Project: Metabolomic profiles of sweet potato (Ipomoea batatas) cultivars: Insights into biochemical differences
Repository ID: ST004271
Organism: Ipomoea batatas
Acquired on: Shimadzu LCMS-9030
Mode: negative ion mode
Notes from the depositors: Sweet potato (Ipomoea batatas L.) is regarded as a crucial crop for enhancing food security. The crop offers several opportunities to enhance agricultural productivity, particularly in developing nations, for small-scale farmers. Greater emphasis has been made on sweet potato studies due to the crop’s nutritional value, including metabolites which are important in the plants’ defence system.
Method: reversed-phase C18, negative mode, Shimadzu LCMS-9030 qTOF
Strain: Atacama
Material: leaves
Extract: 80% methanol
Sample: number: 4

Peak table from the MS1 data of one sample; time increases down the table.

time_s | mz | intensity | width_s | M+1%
254 | 496.116 | 1.6e3 | 7 | -
254 | 763.123 | 1.1e3 | 5 | -
254 | 410.447 | 1.1e3 | 5 | -
254 | 886.189 | 1.0e3 | 4 | -
254 | 647.282 | 2.1e3 | 2 | -
254 | 563.308 | 1.2e3 | 12 | -
255 | 328.992 | 3.8e3 | 2 | -
255 | 299.020 | 2.7e3 | 6 | -
255 | 475.153 | 2.5e3 | 6 | -
255 | 989.242 | 1.6e3 | 7 | -
255 | 531.225 | 2.2e3 | 6 | 34
255 | 455.229 | 1.7e3 | 5 | -
255 | 609.313 | 1.3e3 | 9 | -
255 | 330.071 | 1.0e3 | 5 | -
255 | 701.284 | 1.9e3 | 8 | -
255 | 913.283 | 1.8e3 | 6 | -
255 | 797.268 | 1.5e3 | 8 | -
255 | 547.220 | 2.7e3 | 6 | -
255 | 511.256 | 1.6e3 | 6 | -
256 | 313.972 | 3.7e3 | 2 | -
256 | 289.108 | 3.6e3 | 5 | -
256 | 557.262 | 2.2e3 | 5 | 35
256 | 517.266 | 1.3e3 | 8 | -
256 | 559.184 | 1.2e3 | 6 | -
256 | 409.374 | 1.1e3 | 1 | -
256 | 655.136 | 1.8e3 | 5 | 43
256 | 498.994 | 1.3e3 | 7 | -
256 | 421.208 | 1.2e3 | 5 | -
256 | 745.274 | 3.7e3 | 8 | 44
256 | 603.293 | 1.4e3 | 2 | -
256 | 531.179 | 1.6e3 | 5 | -
256 | 671.135 | 1.5e3 | 4 | -
256 | 507.214 | 1.3e3 | 3 | -
256 | 733.255 | 1.2e3 | 3 | -
256 | 597.160 | 1.8e3 | 4 | -
256 | 659.271 | 1.3e3 | 7 | -
257 | 531.073 | 1.9e3 | 4 | -
257 | 643.239 | 1.5e3 | 6 | -
257 | 601.227 | 1.3e3 | 10 | -
257 | 554.111 | 1.3e3 | 5 | 60
257 | 648.278 | 1.1e3 | 5 | -
257 | 574.243 | 2.8e3 | 8 | -
257 | 578.217 | 1.5e3 | 5 | -
257 | 477.181 | 1.2e3 | 5 | -
257 | 605.319 | 1.0e3 | 12 | -
257 | 457.245 | 1.7e3 | 6 | -
257 | 581.216 | 1.6e3 | 7 | -
257 | 629.191 | 1.3e3 | 3 | -
257 | 595.144 | 1.3e3 | 6 | -
257 | 595.244 | 1.3e3 | 6 | -
257 | 633.218 | 1.2e3 | 4 | -
257 | 567.216 | 1.1e3 | 3 | -
257 | 775.285 | 1.1e3 | 6 | -
257 | 290.110 | 1.1e3 | 8 | -
258 | 395.139 | 2.2e3 | 10 | -
258 | 641.225 | 1.4e3 | 9 | -
258 | 617.265 | 1.4e3 | 7 | -
258 | 717.217 | 1.2e3 | 5 | -
258 | 549.240 | 1.2e3 | 2 | -
258 | 546.207 | 1.1e3 | 5 | -
258 | 361.097 | 3.5e3 | 4 | 16
258 | 534.244 | 1.7e3 | 6 | -
258 | 597.222 | 3.0e3 | 5 | 37
258 | 464.259 | 2.2e3 | 11 | -
258 | 459.261 | 2.1e3 | 9 | 37
258 | 380.176 | 1.3e3 | 4 | -
258 | 945.251 | 1.2e3 | 4 | -
258 | 689.310 | 1.1e3 | 2 | -
258 | 615.245 | 1.1e3 | 1 | -
258 | 453.117 | 1.1e3 | 2 | -
258 | 451.211 | 2.1e3 | 14 | -
258 | 547.313 | 2.1e3 | 7 | 39
258 | 416.160 | 1.7e3 | 5 | -
258 | 328.091 | 1.2e3 | 6 | -
258 | 657.257 | 1.1e3 | 5 | -
258 | 537.329 | 1.1e3 | 4 | -
258 | 622.213 | 2.6e3 | 5 | 57
258 | 590.198 | 2.2e3 | 4 | -
259 | 337.133 | 2.4e3 | 5 | -
259 | 305.068 | 2.1e3 | 11 | -
259 | 399.179 | 1.4e3 | 6 | -
259 | 545.204 | 3.1e3 | 5 | -
259 | 696.326 | 1.7e3 | 5 | 74
259 | 583.215 | 1.6e3 | 6 | -
259 | 590.327 | 1.2e3 | 5 | -
259 | 711.360 | 3.0e3 | 6 | -
259 | 453.224 | 2.7e3 | 7 | 35
259 | 467.191 | 2.0e3 | 10 | -
259 | 583.227 | 1.5e3 | 2 | -
259 | 561.290 | 1.3e3 | 7 | -
259 | 409.160 | 1.4e3 | 3 | -
259 | 699.269 | 1.4e3 | 5 | 49
259 | 425.183 | 1.2e3 | 6 | -
259 | 633.202 | 1.1e3 | 3 | -
259 | 549.248 | 1.1e3 | 2 | -
260 | 589.324 | 2.4e3 | 7 | -
260 | 512.186 | 1.4e3 | 4 | -
260 | 385.027 | 1.3e3 | 4 | -
260 | 743.259 | 4.3e3 | 5 | 41
260 | 369.169 | 2.2e3 | 5 | -
260 | 495.236 | 1.7e3 | 3 | -
260 | 903.667 | 1.3e3 | 5 | -
260 | 648.222 | 1.3e3 | 5 | 60
260 | 712.364 | 1.2e3 | 5 | -
260 | 493.177 | 1.1e3 | 6 | -
260 | 566.240 | 1.1e3 | 5 | -
260 | 515.232 | 1.1e3 | 2 | -
260 | 621.220 | 3.3e3 | 4 | -
260 | 433.209 | 3.0e3 | 6 | -
260 | 669.278 | 2.0e3 | 6 | -
260 | 952.682 | 1.3e3 | 5 | -
260 | 511.183 | 3.7e3 | 5 | -
260 | 371.138 | 2.5e3 | 5 | -
260 | 495.242 | 1.5e3 | 4 | -
260 | 603.297 | 1.4e3 | 3 | -
260 | 631.209 | 1.1e3 | 8 | 51
260 | 538.229 | 1.1e3 | 3 | -
261 | 375.203 | 4.5e3 | 4 | 23
261 | 505.230 | 2.9e3 | 7 | 33
261 | 567.258 | 2.7e3 | 4 | 31
261 | 675.273 | 2.0e3 | 3 | -
261 | 603.262 | 1.6e3 | 2 | -
261 | 703.257 | 1.3e3 | 2 | -
261 | 713.282 | 1.2e3 | 2 | -
261 | 578.284 | 4.1e3 | 3 | -
261 | 565.237 | 2.9e3 | 5 | -
261 | 711.267 | 1.9e3 | 4 | 54
261 | 569.223 | 1.6e3 | 14 | 46
261 | 687.232 | 1.5e3 | 5 | -
261 | 673.253 | 1.2e3 | 12 | -
261 | 531.282 | 1.1e3 | 8 | -
261 | 709.346 | 3.7e3 | 6 | 48
261 | 381.062 | 2.9e3 | 4 | 29
261 | 578.273 | 2.4e3 | 4 | -
261 | 293.107 | 2.0e3 | 5 | -
261 | 557.202 | 1.7e3 | 4 | 37
261 | 737.282 | 1.6e3 | 4 | -
261 | 762.298 | 1.6e3 | 3 | -
261 | 494.217 | 2.1e3 | 4 | -
261 | 469.226 | 1.6e3 | 5 | -
261 | 661.253 | 1.6e3 | 12 | 43
261 | 613.248 | 1.3e3 | 4 | -
262 | 490.282 | 2.7e3 | 4 | -
262 | 707.332 | 1.3e3 | 8 | -
262 | 677.286 | 1.2e3 | 4 | -
262 | 569.259 | 1.1e3 | 4 | -
262 | 385.094 | 2.7e3 | 4 | 23
262 | 781.271 | 2.2e3 | 3 | 43
262 | 738.285 | 1.2e3 | 2 | -
262 | 619.279 | 2.0e3 | 8 | 43
262 | 489.269 | 1.8e3 | 5 | -
262 | 561.191 | 1.4e3 | 5 | -
262 | 789.302 | 1.1e3 | 7 | -
262 | 457.176 | 2.2e3 | 5 | -
262 | 687.268 | 1.8e3 | 2 | -
262 | 683.273 | 1.4e3 | 5 | -
262 | 483.201 | 1.3e3 | 5 | -
262 | 541.266 | 1.4e3 | 12 | -
262 | 727.264 | 1.3e3 | 5 | -
263 | 455.228 | 2.1e3 | 6 | 38
263 | 959.268 | 1.7e3 | 4 | 60
263 | 343.213 | 1.2e3 | 5 | -
263 | 713.282 | 1.1e3 | 3 | -
263 | 381.160 | 1.6e3 | 6 | -
263 | 501.235 | 1.9e3 | 5 | 41
263 | 499.220 | 1.8e3 | 5 | -
263 | 492.228 | 1.3e3 | 3 | -
263 | 637.219 | 1.1e3 | 5 | -
264 | 383.139 | 2.3e3 | 4 | -
264 | 997.212 | 1.1e3 | 5 | -
264 | 855.055 | 2.1e3 | 5 | 40
264 | 925.282 | 1.3e3 | 3 | -
264 | 424.630 | 1.2e3 | 5 | -
264 | 162.839 | 1.2e3 | 6 | -
265 | 344.008 | 3.5e3 | 1 | -
265 | 424.487 | 2.3e3 | 6 | 69
265 | 424.793 | 1.3e3 | 7 | -
265 | 453.216 | 1.2e3 | 1 | -
265 | 423.733 | 3.5e3 | 5 | -
265 | 872.073 | 3.5e3 | 7 | -
265 | 577.283 | 3.2e3 | 5 | -
265 | 424.341 | 1.8e3 | 7 | -
265 | 424.731 | 1.2e3 | 7 | -
265 | 195.811 | 1.2e3 | 5 | -
265 | 887.138 | 1.1e3 | 8 | 60
265 | 328.059 | 4.5e3 | 7 | -
265 | 423.519 | 4.3e3 | 4 | -
265 | 423.501 | 4.1e3 | 5 | 46
265 | 941.173 | 3.7e3 | 6 | -
265 | 423.474 | 3.7e3 | 6 | 69
265 | 423.664 | 3.0e3 | 5 | 62
265 | 423.445 | 2.7e3 | 5 | -
265 | 423.687 | 2.5e3 | 4 | -
265 | 424.567 | 1.7e3 | 7 | 71
265 | 425.474 | 1.2e3 | 6 | -
265 | 423.575 | 3.4e3 | 5 | -
265 | 425.408 | 1.7e3 | 6 | -
265 | 197.808 | 1.5e3 | 4 | -
265 | 160.842 | 1.4e3 | 6 | -
266 | 927.147 | 3.2e3 | 5 | 47
266 | 777.136 | 2.5e3 | 6 | 40
266 | 424.414 | 2.0e3 | 6 | -
266 | 424.317 | 1.6e3 | 6 | 64
266 | 425.438 | 1.6e3 | 2 | -
266 | 757.274 | 1.1e3 | 7 | 49
266 | 423.341 | 3.4e3 | 3 | -
266 | 891.052 | 2.6e3 | 7 | -
266 | 424.368 | 2.2e3 | 7 | -
266 | 421.122 | 1.2e3 | 1 | -
266 | 423.782 | 2.9e3 | 6 | -
266 | 423.370 | 2.7e3 | 5 | 106
266 | 424.538 | 2.6e3 | 5 | -
266 | 424.465 | 2.1e3 | 7 | -
266 | 303.091 | 1.5e3 | 6 | -
266 | 873.073 | 1.2e3 | 6 | -
266 | 423.596 | 2.7e3 | 6 | 43
266 | 423.306 | 2.4e3 | 5 | -
266 | 579.283 | 2.1e3 | 21 | -
266 | 942.172 | 1.3e3 | 5 | -
266 | 425.306 | 1.3e3 | 2 | -
266 | 425.434 | 1.2e3 | 6 | -
266 | 578.289 | 1.2e3 | 4 | -
266 | 425.327 | 1.1e3 | 6 | -
267 | 344.002 | 2.7e3 | 2 | -
267 | 424.511 | 2.5e3 | 5 | -
267 | 424.760 | 1.3e3 | 7 | -
267 | 427.043 | 2.6e3 | 7 | -
267 | 423.549 | 2.5e3 | 6 | -
267 | 423.976 | 2.2e3 | 5 | -
267 | 961.150 | 1.4e3 | 10 | -
267 | 425.380 | 1.3e3 | 6 | -
267 | 425.458 | 1.2e3 | 2 | -
267 | 421.236 | 1.1e3 | 2 | -
267 | 344.086 | 2.8e3 | 7 | -
267 | 312.966 | 2.0e3 | 2 | -
267 | 287.086 | 1.2e3 | 6 | -
267 | 424.704 | 1.2e3 | 2 | -
267 | 328.997 | 1.1e3 | 2 | -
267 | 424.439 | 2.2e3 | 7 | -
267 | 892.055 | 1.1e3 | 7 | -
267 | 493.028 | 1.9e3 | 8 | -
267 | 424.395 | 1.7e3 | 7 | -
267 | 639.235 | 1.7e3 | 6 | -
267 | 542.997 | 1.5e3 | 9 | -
267 | 885.044 | 1.2e3 | 6 | -
268 | 425.128 | 3.0e3 | 4 | -
268 | 446.026 | 2.0e3 | 9 | -
268 | 423.398 | 1.9e3 | 4 | -
268 | 209.095 | 1.8e3 | 6 | -
268 | 916.345 | 1.5e3 | 4 | 62
268 | 469.118 | 2.9e3 | 4 | 24
268 | 423.414 | 1.9e3 | 6 | -
268 | 506.995 | 1.6e3 | 7 | -
268 | 523.277 | 4.1e3 | 4 | 30
268 | 433.208 | 2.8e3 | 6 | -
268 | 423.277 | 2.0e3 | 2 | -
268 | 931.271 | 1.1e3 | 9 | -
269 | 367.180 | 1.8e3 | 5 | -
269 | 643.279 | 1.6e3 | 3 | -
269 | 459.260 | 1.4e3 | 5 | -
269 | 319.122 | 1.4e3 | 5 | -
269 | 513.009 | 3.0e3 | 11 | -
269 | 627.260 | 1.4e3 | 6 | -
270 | 480.999 | 2.1e3 | 12 | -
270 | 357.062 | 1.2e3 | 4 | -
270 | 871.456 | 1.2e3 | 7 | 64
270 | 493.210 | 1.2e3 | 10 | -
270 | 577.272 | 2.5e3 | 1 | -
270 | 419.229 | 2.3e3 | 5 | -
270 | 403.178 | 1.9e3 | 5 | -
270 | 423.656 | 1.3e3 | 2 | -
271 | 423.187 | 1.6e3 | 3 | -
271 | 535.276 | 1.3e3 | 5 | -
271 | 424.165 | 1.3e3 | 1 | -
271 | 583.217 | 1.1e3 | 14 | -
271 | 403.197 | 2.4e3 | 7 | 28
271 | 593.226 | 1.8e3 | 7 | -
271 | 446.248 | 1.2e3 | 9 | -
271 | 713.362 | 2.5e3 | 5 | -
271 | 449.276 | 2.1e3 | 5 | -
271 | 506.270 | 2.8e3 | 5 | -
271 | 491.287 | 1.9e3 | 5 | -
271 | 581.266 | 1.2e3 | 2 | -
271 | 443.229 | 1.2e3 | 8 | -
272 | 839.059 | 3.7e3 | 5 | 46
272 | 909.158 | 1.2e3 | 6 | -
272 | 675.268 | 1.1e3 | 10 | -
272 | 421.071 | 3.8e3 | 5 | -
272 | 482.998 | 1.4e3 | 10 | -
272 | 517.211 | 1.1e3 | 9 | -
272 | 445.245 | 4.4e3 | 9 | -
272 | 312.997 | 1.9e3 | 2 | -
272 | 485.240 | 3.6e3 | 8 | -
272 | 386.097 | 1.7e3 | 5 | -
273 | 227.129 | 2.7e3 | 5 | -
273 | 435.216 | 1.5e3 | 9 | -
273 | 461.017 | 2.6e3 | 8 | -
273 | 395.206 | 1.5e3 | 6 | -
273 | 387.111 | 1.1e3 | 8 | -
273 | 537.200 | 1.5e3 | 7 | -
273 | 506.158 | 1.2e3 | 5 | -
273 | 714.365 | 1.1e3 | 6 | -
273 | 415.011 | 1.7e3 | 7 | -
273 | 453.227 | 1.5e3 | 6 | -
274 | 193.087 | 2.8e3 | 5 | -
274 | 313.003 | 1.8e3 | 1 | -
274 | 919.443 | 1.3e3 | 4 | -
274 | 620.265 | 1.2e3 | 5 | -
274 | 387.167 | 1.1e3 | 15 | -
274 | 486.243 | 1.1e3 | 7 | -
274 | 313.072 | 1.8e3 | 9 | -
274 | 657.259 | 1.1e3 | 10 | -
275 | 553.229 | 2.0e3 | 11 | -
275 | 251.094 | 1.4e3 | 6 | -
275 | 587.308 | 1.1e3 | 6 | -
275 | 479.203 | 1.7e3 | 7 | -
275 | 673.288 | 1.1e3 | 8 | -
275 | 659.274 | 1.2e3 | 6 | -
275 | 598.281 | 3.6e3 | 5 | 50
275 | 589.324 | 2.3e3 | 6 | -
275 | 713.476 | 1.4e3 | 16 | -
276 | 343.000 | 1.4e3 | 3 | -
276 | 683.275 | 1.2e3 | 5 | -
276 | 661.252 | 2.4e3 | 6 | 46
276 | 561.196 | 1.2e3 | 7 | -
276 | 481.204 | 2.5e3 | 7 | -
277 | 727.263 | 1.8e3 | 5 | -
277 | 481.202 | 2.7e3 | 5 | 28
277 | 577.279 | 2.3e3 | 5 | -
278 | 561.272 | 2.2e3 | 20 | -
278 | 509.258 | 1.2e3 | 5 | -
278 | 603.283 | 3.5e3 | 16 | 36
278 | 537.284 | 1.4e3 | 5 | 41
278 | 575.252 | 1.9e3 | 5 | 32
278 | 677.248 | 1.9e3 | 5 | 57
278 | 214.153 | 1.8e3 | 5 | -
278 | 939.645 | 1.3e3 | 13 | -
278 | 601.268 | 1.2e3 | 15 | -
279 | 657.220 | 1.2e3 | 4 | -
279 | 659.234 | 1.4e3 | 5 | -
279 | 463.089 | 4.1e3 | 37 | -
279 | 538.106 | 1.3e3 | 32 | -
279 | 358.073 | 1.6e3 | 6 | -
279 | 179.035 | 1.3e3 | 17 | -
279 | 579.252 | 1.2e3 | 5 | -
280 | 713.362 | 3.0e3 | 6 | -
280 | 694.153 | 1.1e3 | 7 | -
280 | 875.416 | 1.7e3 | 7 | -
281 | 609.260 | 1.1e3 | 9 | -
281 | 753.357 | 1.8e3 | 11 | -
281 | 605.316 | 1.2e3 | 4 | -
282 | 919.441 | 3.0e3 | 5 | 54
282 | 625.253 | 1.1e3 | 6 | -
282 | 309.171 | 1.1e3 | 5 | -
282 | 537.103 | 4.2e3 | 43 | -
282 | 645.257 | 2.1e3 | 10 | -
282 | 669.259 | 1.1e3 | 13 | -
282 | 329.234 | 2.6e3 | 8 | -
282 | 225.062 | 1.7e3 | 18 | -
283 | 321.138 | 2.4e3 | 5 | -
283 | 519.225 | 3.7e3 | 6 | 32
283 | 579.282 | 1.7e3 | 3 | -
284 | 749.246 | 1.9e3 | 5 | -
284 | 729.270 | 1.9e3 | 5 | -
285 | 223.110 | 1.5e3 | 6 | -
285 | 322.203 | 1.3e3 | 5 | -
285 | 705.255 | 2.0e3 | 5 | -
286 | 395.009 | 2.9e3 | 17 | -
286 | 731.328 | 1.3e3 | 7 | -
286 | 947.436 | 1.2e3 | 6 | -
286 | 720.265 | 1.2e3 | 4 | -
286 | 741.356 | 1.4e3 | 7 | -
286 | 641.263 | 2.5e3 | 5 | -
287 | 581.274 | 3.3e3 | 11 | -
287 | 488.981 | 1.9e3 | 6 | -
287 | 629.227 | 1.8e3 | 5 | -
287 | 525.272 | 1.2e3 | 5 | -
287 | 582.276 | 1.1e3 | 11 | -
287 | 567.260 | 2.2e3 | 6 | 36
287 | 642.266 | 1.2e3 | 5 | -
288 | 477.215 | 2.1e3 | 8 | -
288 | 619.263 | 3.0e3 | 5 | 41
288 | 579.260 | 2.3e3 | 6 | -
288 | 577.287 | 2.2e3 | 7 | 36
289 | 571.400 | 1.4e3 | 4 | -
289 | 619.764 | 1.7e3 | 5 | 75
289 | 598.282 | 1.6e3 | 6 | 48
289 | 539.215 | 1.5e3 | 5 | -
289 | 565.270 | 1.1e3 | 6 | -
290 | 489.271 | 1.1e3 | 7 | -
291 | 287.223 | 2.1e3 | 6 | -
291 | 285.207 | 1.5e3 | 5 | -
292 | 239.129 | 2.0e3 | 5 | -
293 | 583.273 | 1.5e3 | 11 | -
293 | 236.106 | 2.2e3 | 4 | -
293 | 591.303 | 2.8e3 | 12 | 42
293 | 711.270 | 1.1e3 | 4 | -
294 | 221.155 | 1.1e3 | 5 | -
294 | 589.288 | 1.8e3 | 12 | -
295 | 361.164 | 2.5e3 | 6 | -
